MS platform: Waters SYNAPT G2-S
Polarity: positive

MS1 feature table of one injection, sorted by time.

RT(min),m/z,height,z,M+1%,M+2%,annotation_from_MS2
7.52,547.907,1.3e3,1,37,-,
7.54,546.905,2.4e3,-,-,-,
7.56,907.242,1.3e3,-,-,-,
7.56,533.874,1.3e3,-,-,-,
7.57,530.880,1.4e3,1,45,-,
7.70,908.241,1.1e3,1,64,32,
7.73,751.219,1.5e3,-,-,-,
7.75,908.243,1.4e3,-,-,-,
7.79,980.257,1.2e3,1,56,-,
7.92,982.257,1.2e3,1,55,-,
7.94,140.000,2.1e3,-,-,-,
7.94,907.242,1.6e3,-,-,-,
8.02,256.960,1.7e3,-,-,-,
8.04,980.253,1.2e3,-,-,-,
8.06,832.223,2.1e3,-,-,-,
8.06,194.114,4.9e3,-,-,-,C11H16NO2+
8.20,324.142,1.4e3,-,-,-,
8.20,1054.276,1.1e3,-,-,-,
8.26,98.974,9.8e3,-,-,-,
8.37,346.125,2.6e3,-,-,-,
8.42,375.091,1.4e3,-,-,-,
8.42,329.099,1.3e3,-,-,-,
8.43,435.171,1.6e3,-,-,-,
8.43,152.068,1.2e3,-,-,-,
8.47,226.103,2.2e3,-,-,-,
8.47,275.089,1.2e3,-,-,-,
8.48,199.104,2.1e3,-,-,-,
8.48,980.257,1.5e3,1,56,89,
8.48,432.170,1.5e3,-,-,-,
8.48,684.186,1.5e3,-,-,-,
8.48,1055.275,1.2e3,-,-,-,
8.48,187.141,6.0e3,-,-,-,
8.48,182.078,5.7e3,-,-,-,
8.48,354.232,3.8e3,1,31,-,
8.48,351.149,1.8e3,-,-,-,
8.48,364.135,1.2e3,-,-,-,
8.49,320.110,1.1e3,-,-,-,
8.50,154.084,4.1e3,-,-,-,
8.50,908.239,1.8e3,1,59,37,
8.56,339.221,1.3e3,-,-,-,
8.59,834.222,2.0e3,-,-,-,
8.59,529.879,6.5e3,1,38,12,
8.59,337.136,3.6e3,-,-,-,
8.59,542.912,3.3e3,1,37,-,
8.59,546.905,2.6e3,1,41,-,
8.59,525.885,2.4e3,1,44,48,
8.59,319.126,1.6e3,-,-,-,
8.59,324.142,1.4e3,-,-,-,
8.64,343.162,1.6e3,1,38,-,
8.64,390.161,1.2e3,-,-,-,
8.64,261.122,1.1e3,-,-,-,
8.65,463.118,1.2e3,-,-,-,
8.66,441.137,7.7e3,1,18,9,
8.66,359.117,2.2e3,-,-,-,
8.66,488.196,2.1e3,1,24,-,
8.66,515.528,2.1e3,-,-,-,
8.67,417.160,1.8e3,-,-,-,
8.70,400.135,1.5e3,-,-,-,
8.70,324.147,1.3e3,-,-,-,
8.70,532.232,1.3e3,-,-,-,
8.70,493.222,1.3e3,-,-,-,
8.70,446.126,1.1e3,1,33,-,
8.72,152.068,1.2e3,-,-,-,
8.73,758.206,3.0e3,-,-,-,
8.73,253.114,2.6e3,-,-,-,
8.73,760.205,2.1e3,-,-,-,
8.73,199.104,1.8e3,-,-,-,
8.73,981.259,1.5e3,-,-,-,
8.73,149.024,1.3e3,-,-,-,
8.73,833.224,2.5e3,-,-,-,
8.75,340.217,1.4e3,-,-,-,
8.78,479.210,1.3e3,-,-,-,
8.82,194.114,5.5e3,-,-,-,
8.82,324.146,1.6e3,-,-,-,
8.83,832.223,3.1e3,-,-,-,
8.84,906.241,2.1e3,-,-,-,
8.87,354.232,2.0e3,-,-,-,
8.89,208.093,1.3e3,-,-,-,
8.89,302.100,2.9e3,-,-,-,
8.89,479.212,1.2e3,-,-,-,
8.90,457.220,1.9e3,-,-,-,
8.90,459.466,1.8e3,-,-,-,
8.90,751.218,1.4e3,-,-,-,
8.93,415.145,2.0e3,-,-,-,
8.93,391.145,1.4e3,-,-,-,
8.93,761.205,1.3e3,-,-,-,
8.93,422.186,1.7e3,-,-,-,
8.93,559.233,1.6e3,1,24,-,
8.93,982.258,1.5e3,1,52,-,
8.93,329.100,1.4e3,-,-,-,
8.93,390.162,1.3e3,-,-,-,
8.93,466.222,1.3e3,-,-,-,
8.93,275.090,1.2e3,-,-,-,
8.93,439.210,1.1e3,-,-,-,
8.94,554.282,3.6e3,1,37,-,
8.94,373.135,2.1e3,-,-,-,
8.94,479.206,2.1e3,-,-,-,
8.94,414.161,1.9e3,-,-,-,
8.94,528.256,1.6e3,-,-,-,
8.94,461.198,1.6e3,1,31,-,
8.94,430.152,1.5e3,-,-,-,
8.94,514.525,4.2e3,-,-,-,
8.94,758.206,3.5e3,-,-,-,
8.94,907.241,1.9e3,-,-,-,
8.94,395.187,1.7e3,-,-,-,
8.94,506.207,1.5e3,-,-,-,
8.95,576.264,2.0e3,-,-,-,
8.95,537.256,1.7e3,-,-,-,
8.95,440.194,1.1e3,-,-,-,
8.95,723.352,1.3e3,-,-,-,
8.99,908.241,2.0e3,-,-,-,
8.99,446.127,1.2e3,-,-,-,
9.10,408.171,3.8e3,-,-,-,
9.10,478.308,2.9e3,1,25,-,
9.10,669.343,1.1e3,-,-,-,
9.12,647.299,1.1e3,-,-,-,
9.15,598.308,1.4e3,-,-,-,
9.15,173.126,1.2e3,-,-,-,
9.16,540.354,5.2e3,1,38,-,
9.16,625.318,2.5e3,-,-,-,
9.16,341.237,1.2e3,-,-,-,
9.16,696.353,1.2e3,-,-,-,
9.16,581.281,1.1e3,1,50,-,
9.18,550.238,1.1e3,1,42,-,
9.20,440.194,1.2e3,-,-,-,
9.21,187.141,4.0e3,-,-,-,
9.22,560.290,1.6e3,1,49,-,
9.22,685.190,1.5e3,-,-,-,
9.27,414.180,5.1e3,1,25,-,
9.27,441.179,1.5e3,1,31,-,
9.27,512.215,1.3e3,-,-,-,
9.28,759.207,2.7e3,-,-,-,
9.28,349.127,1.6e3,-,-,-,
9.29,343.144,9.6e3,1,20,7,
9.29,493.318,2.6e3,1,49,-,
9.29,272.108,1.2e3,-,-,-,
9.30,370.144,1.4e3,-,-,-,
9.30,247.077,1.1e3,-,-,-,
9.31,215.088,1.7e3,-,-,-,
9.31,314.118,1.2e3,-,-,-,
9.34,529.880,5.2e3,1,44,15,
9.34,542.912,2.8e3,1,46,-,
9.34,525.885,1.9e3,-,-,-,
9.34,526.887,1.1e3,-,-,-,
9.35,527.885,1.2e3,1,39,-,
9.36,546.907,1.9e3,1,43,-,
9.36,525.888,1.7e3,-,-,-,
9.36,685.190,1.5e3,-,-,-,
9.38,526.339,1.1e3,-,-,-,
9.41,485.215,2.4e3,-,-,-,
9.42,556.251,1.3e3,-,-,-,
9.43,631.323,1.9e3,1,42,-,
9.43,534.264,1.3e3,-,-,-,
9.44,604.315,1.3e3,-,-,-,
9.47,751.221,1.4e3,-,-,-,
9.50,414.163,1.9e3,-,-,-,
9.52,686.188,1.2e3,-,-,-,
9.52,631.326,1.9e3,1,43,-,
9.57,351.149,1.1e3,-,-,-,
9.57,598.307,1.1e3,-,-,-,
9.58,559.232,1.5e3,-,-,-,
9.59,647.298,1.2e3,-,-,-,
9.61,208.093,1.1e3,-,-,-,
9.61,906.241,2.3e3,-,-,-,
9.61,414.161,2.3e3,-,-,-,
9.61,324.143,1.7e3,-,-,-,
9.62,532.231,1.2e3,-,-,-,
9.62,581.280,1.1e3,-,-,-,
9.63,283.160,1.1e3,-,-,-,
9.63,832.224,2.9e3,-,-,-,
9.63,529.879,1.8e3,1,30,-,
9.65,528.256,2.0e3,-,-,-,
9.65,493.221,1.1e3,-,-,-,
9.67,508.327,1.4e3,-,-,-,
9.73,371.247,1.1e3,-,-,-,
9.77,409.179,1.1e3,-,-,-,
9.78,550.242,1.6e3,-,-,-,
9.79,253.114,2.5e3,-,-,-,
9.80,510.244,1.2e3,-,-,-,
9.81,625.318,3.3e3,1,39,-,
9.81,356.108,1.1e3,-,-,-,
9.81,907.248,1.1e3,-,-,-,
9.81,794.387,1.1e3,-,-,-,
9.86,446.127,1.3e3,-,-,-,
9.87,512.359,2.0e3,1,30,-,
9.87,669.344,1.5e3,-,-,-,
9.88,647.299,1.7e3,1,38,-,
9.88,364.135,1.3e3,-,-,-,
9.88,329.101,1.3e3,1,34,-,
9.89,663.273,1.4e3,-,-,-,
9.89,577.247,1.3e3,-,-,-,
9.89,608.291,1.1e3,-,-,-,
9.90,390.161,1.4e3,-,-,-,
9.90,258.105,1.1e3,-,-,-,
9.91,351.151,1.4e3,-,-,-,
9.98,528.353,4.2e3,1,32,-,
9.98,304.079,1.1e3,-,-,-,
10.04,275.090,1.4e3,-,-,-,
10.04,409.174,1.2e3,-,-,-,
10.04,241.125,2.7e3,1,20,-,
10.06,337.136,3.5e3,-,-,-,
10.06,356.109,1.3e3,-,-,-,
10.08,542.909,2.0e3,-,-,-,
10.09,529.880,2.6e3,-,-,-,
10.09,542.914,1.5e3,-,-,-,
10.10,501.187,1.2e3,-,-,-,
10.11,741.364,1.3e3,-,-,-,
10.11,307.123,1.2e3,-,-,-,
10.12,559.232,1.6e3,-,-,-,
10.12,530.881,1.1e3,-,-,-,
10.12,513.344,3.8e3,-,-,-,
10.12,546.906,2.2e3,1,36,-,
10.12,980.258,1.1e3,-,-,-,
10.12,514.343,3.1e3,1,34,-,
10.12,685.191,1.3e3,-,-,-,
10.12,152.068,1.1e3,-,-,-,
10.12,767.388,1.1e3,-,-,-,
10.13,751.218,1.6e3,-,-,-,
10.14,514.338,2.5e3,1,41,-,
10.25,577.242,1.3e3,1,47,-,
10.25,320.110,1.1e3,-,-,-,
10.26,696.353,2.5e3,-,-,-,
10.28,718.337,1.1e3,-,-,-,
10.30,529.880,2.7e3,-,-,-,
10.30,102.053,2.2e3,-,-,-,
10.30,461.197,2.1e3,-,-,-,
10.30,162.073,2.8e3,-,-,-,
10.30,319.126,1.8e3,-,-,-,
10.30,499.328,1.2e3,-,-,-,
10.30,572.222,1.2e3,-,-,-,
10.31,670.329,1.4e3,-,-,-,
10.32,302.099,2.8e3,1,27,-,
10.32,324.145,1.2e3,-,-,-,
10.35,214.249,1.2e3,-,-,-,
10.36,684.189,2.3e3,-,-,-,
10.36,390.161,1.8e3,-,-,-,
10.36,559.231,1.5e3,-,-,-,
10.36,401.257,1.4e3,-,-,-,
10.37,696.354,2.5e3,-,-,-,
10.37,599.292,2.3e3,-,-,-,
10.44,719.330,1.2e3,-,-,-,
10.46,567.226,1.4e3,-,-,-,
10.46,691.324,1.2e3,-,-,-,
10.47,517.162,1.3e3,-,-,-,
10.47,528.187,1.1e3,-,-,-,
10.47,708.285,1.4e3,-,-,-,
10.47,583.201,1.3e3,-,-,-,
10.47,789.367,1.3e3,-,-,-,
10.47,692.312,1.3e3,-,-,-,
10.50,359.117,3.0e3,-,-,-,
10.50,444.550,2.4e3,-,-,-,
10.50,910.083,1.4e3,-,-,-,
10.50,895.111,1.2e3,-,-,-,
10.52,850.147,4.2e5,1,29,10,
10.52,869.119,2.5e3,2,84,-,
10.52,463.118,1.4e3,-,-,-,
10.52,874.091,1.3e3,-,-,-,
10.52,892.097,1.1e3,1,48,-,
10.53,768.107,6.7e4,1,22,-,
10.53,872.128,3.0e4,1,29,11,
10.53,343.162,8.9e3,1,21,-,
10.53,888.099,6.0e3,1,30,-,
10.53,83.048,3.9e3,-,-,-,
10.53,428.028,3.7e3,-,-,-,
10.53,445.108,1.5e3,-,-,-,
10.53,771.110,1.3e3,-,-,-,
10.53,892.107,1.2e3,1,46,-,
10.55,621.274,1.7e3,-,-,-,
10.55,880.108,1.3e3,-,-,-,
10.56,261.121,2.8e3,-,-,-,
10.56,790.086,1.5e3,1,25,-,
10.56,445.051,1.3e3,-,-,-,
10.56,770.107,6.0e3,-,-,-,
10.56,894.109,3.7e3,-,-,-,
10.56,564.258,1.4e3,-,-,-,
10.56,425.577,1.2e3,2,42,-,
10.57,493.222,1.5e3,-,-,-,
10.57,692.304,1.2e3,1,45,-,
10.57,528.191,1.1e3,1,36,-,
10.58,734.308,1.8e3,1,36,-,
10.58,637.248,1.1e3,-,-,-,
10.58,718.334,2.4e3,1,44,-,
10.58,501.188,2.1e3,1,31,22,
10.58,375.091,1.6e3,-,-,-,
10.58,457.151,1.1e3,-,-,-,
10.62,529.880,6.0e3,1,36,-,
10.62,546.905,4.4e3,1,52,14,
10.62,542.911,2.2e3,1,55,43,
10.62,525.886,1.3e3,-,-,-,
10.62,544.161,1.1e3,-,-,-,
10.67,572.223,1.8e3,-,-,-,
10.67,459.466,1.3e3,-,-,-,
10.67,231.056,1.1e3,-,-,-,
10.69,906.240,1.3e3,1,49,-,
10.71,199.104,1.8e3,-,-,-,
10.71,906.241,1.4e3,1,46,-,
10.72,338.154,1.1e3,-,-,-,
10.74,517.162,1.9e3,1,30,-,
10.74,324.142,1.1e3,-,-,-,
10.75,59.059,1.3e3,-,-,-,
10.78,850.147,3.0e5,1,28,10,
10.78,768.107,4.6e4,1,21,10,
10.78,872.129,1.8e4,1,32,9,
10.78,343.162,4.2e3,-,-,-,
10.78,83.048,3.0e3,-,-,-,
10.78,428.028,2.3e3,-,-,-,
10.78,444.550,2.3e3,-,-,-,
10.78,261.122,1.9e3,-,-,-,
10.78,869.622,1.5e3,-,-,-,
10.81,894.108,2.3e3,1,32,-,
10.81,528.187,1.1e3,-,-,-,
10.82,542.911,2.8e3,1,43,-,
10.82,888.095,2.1e3,-,-,-,
10.82,805.348,1.1e3,-,-,-,
10.83,529.880,5.7e3,1,41,-,
10.83,430.153,2.7e3,1,28,-,
10.83,446.127,2.1e3,-,-,-,
10.83,588.198,1.2e3,-,-,-,
10.83,762.357,1.1e3,-,-,-,
10.84,546.906,4.4e3,1,44,-,
10.84,525.885,1.8e3,1,41,63,
10.85,375.092,1.4e3,-,-,-,
10.85,544.910,1.3e3,-,-,-,
10.85,643.263,1.3e3,-,-,-,
10.85,599.223,1.1e3,-,-,-,
10.89,686.188,1.2e3,-,-,-,
10.96,409.173,1.5e3,-,-,-,
10.96,907.239,1.1e3,-,-,-,
10.98,546.905,4.0e3,-,-,-,
10.98,542.911,2.7e3,1,50,-,
10.98,232.136,1.2e3,-,-,-,
11.00,530.879,1.5e3,1,51,-,
11.00,324.141,1.3e3,-,-,-,
11.00,577.242,1.5e3,-,-,-,
11.02,557.217,1.1e3,-,-,-,
11.03,373.135,2.8e3,-,-,-,
11.03,906.240,1.2e3,-,-,-,
11.03,226.103,1.9e3,-,-,-,
11.05,275.090,1.1e3,-,-,-,
11.06,433.155,1.4e3,-,-,-,
11.11,529.880,8.4e3,1,34,-,
11.15,603.267,1.5e3,-,-,-,
11.15,329.101,1.3e3,-,-,-,
11.15,741.364,1.1e3,-,-,-,
11.15,630.267,1.7e3,1,44,16,
11.16,767.386,1.8e3,-,-,-,
11.16,907.243,1.1e3,-,-,-,
11.16,444.172,1.1e3,-,-,-,
11.17,319.125,1.7e3,-,-,-,
11.20,488.196,2.4e3,-,-,-,
11.20,234.093,1.4e3,-,-,-,
11.20,572.224,1.4e3,-,-,-,
11.20,805.344,1.2e3,1,48,-,
11.21,767.389,2.1e3,-,-,-,
11.21,435.175,1.4e3,-,-,-,
11.22,908.237,1.1e3,-,-,-,
11.23,324.144,1.2e3,-,-,-,
11.24,532.232,2.0e3,-,-,-,
11.24,789.368,1.5e3,-,-,-,
11.24,444.169,1.5e3,-,-,-,
11.24,741.363,1.1e3,-,-,-,
11.24,397.134,1.1e3,-,-,-,
11.25,356.109,1.1e3,-,-,-,
11.26,529.879,3.9e3,-,-,-,
11.31,415.145,3.2e3,-,-,-,
11.31,430.152,2.2e3,-,-,-,
11.31,550.243,1.6e3,-,-,-,
11.35,459.466,1.3e3,-,-,-,
11.35,390.161,1.7e3,-,-,-,
11.35,517.161,1.2e3,-,-,-,
11.36,409.175,1.3e3,-,-,-,
11.36,462.184,1.1e3,-,-,-,
11.38,525.886,1.8e3,-,-,-,
11.38,329.099,1.4e3,-,-,-,
11.38,111.090,1.2e3,-,-,-,
11.40,348.063,2.0e3,-,-,-,
11.40,559.231,1.8e3,-,-,-,
11.48,537.257,1.2e3,-,-,-,
11.48,832.223,1.9e3,-,-,-,
11.49,493.223,1.6e3,-,-,-,
11.51,751.217,1.6e3,-,-,-,
11.51,324.144,1.6e3,1,25,-,
11.52,343.162,1.6e3,1,23,-,
11.52,617.039,1.1e3,-,-,-,
11.53,547.905,2.1e3,1,52,-,
11.53,563.932,1.5e3,-,-,-,
11.54,529.879,8.2e3,1,33,16,
11.54,546.906,6.7e3,1,32,16,
11.54,542.911,3.9e3,1,49,42,
11.54,525.885,2.2e3,-,-,-,
11.54,527.884,1.9e3,-,-,-,
11.54,564.258,1.3e3,-,-,-,
11.64,400.135,1.1e3,1,27,-,
11.66,432.171,1.5e3,-,-,-,
11.66,375.091,1.2e3,-,-,-,
11.66,408.171,5.0e3,-,-,-,
11.66,572.223,2.1e3,-,-,-,
11.66,486.180,1.1e3,-,-,-,
11.67,446.127,1.6e3,-,-,-,
11.68,838.421,1.3e3,-,-,-,
